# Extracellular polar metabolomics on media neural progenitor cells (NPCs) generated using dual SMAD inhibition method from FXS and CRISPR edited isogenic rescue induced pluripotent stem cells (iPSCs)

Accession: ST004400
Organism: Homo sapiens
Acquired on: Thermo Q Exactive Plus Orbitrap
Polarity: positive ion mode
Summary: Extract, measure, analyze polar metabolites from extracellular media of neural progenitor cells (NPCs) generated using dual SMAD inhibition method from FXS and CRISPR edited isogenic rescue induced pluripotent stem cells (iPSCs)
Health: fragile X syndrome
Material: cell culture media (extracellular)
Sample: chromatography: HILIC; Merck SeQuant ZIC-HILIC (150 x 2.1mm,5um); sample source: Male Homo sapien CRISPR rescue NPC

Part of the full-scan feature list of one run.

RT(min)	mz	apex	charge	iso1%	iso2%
10.87	142.938	1.9e5	-	-	-
10.87	183.076	9.8e4	-	-	-
10.87	214.099	9.3e4	-	-	-
10.87	198.080	8.5e4	-	-	-
10.87	297.897	7.0e4	-	-	-
10.87	383.217	5.6e4	-	-	-
10.87	192.138	4.6e4	-	-	-
10.87	232.082	4.6e4	-	-	-
10.89	202.997	2.1e5	-	-	-
10.89	244.023	1.1e5	-	-	-
10.89	190.071	7.4e4	-	-	-
10.89	220.915	6.4e4	-	-	-
10.89	140.107	6.1e4	-	-	-
10.89	220.108	5.3e4	-	-	-
10.89	177.095	5.2e4	-	-	-
10.89	276.964	5.2e4	-	-	-
10.89	388.341	4.4e4	-	-	-
10.91	284.196	2.4e5	-	-	-
10.91	222.116	1.6e5	-	-	-
10.91	218.974	1.3e5	-	-	-
10.91	129.055	7.6e4	-	-	-
10.91	220.133	7.0e4	-	-	-
10.91	217.118	6.9e4	-	-	-
10.91	166.014	5.5e4	-	-	-
10.91	204.994	5.2e4	-	-	-
10.91	292.942	5.1e4	-	-	-
10.91	99.044	4.9e4	-	-	-
10.91	221.008	4.8e4	-	-	-
10.94	260.001	8.9e4	-	-	-
10.94	213.094	7.1e4	-	-	-
10.94	175.108	4.8e4	-	-	-
10.96	162.112	4.7e5	-	-	-
10.96	250.093	2.3e5	-	-	-
10.96	277.061	2.1e5	-	-	-
10.96	296.045	4.6e4	-	-	-
10.98	268.118	3.1e5	-	-	-
10.98	124.052	8.1e4	-	-	-
10.98	110.073	4.3e4	-	-	-
11.01	140.070	2.2e5	-	-	-
11.01	224.979	1.1e5	-	-	-
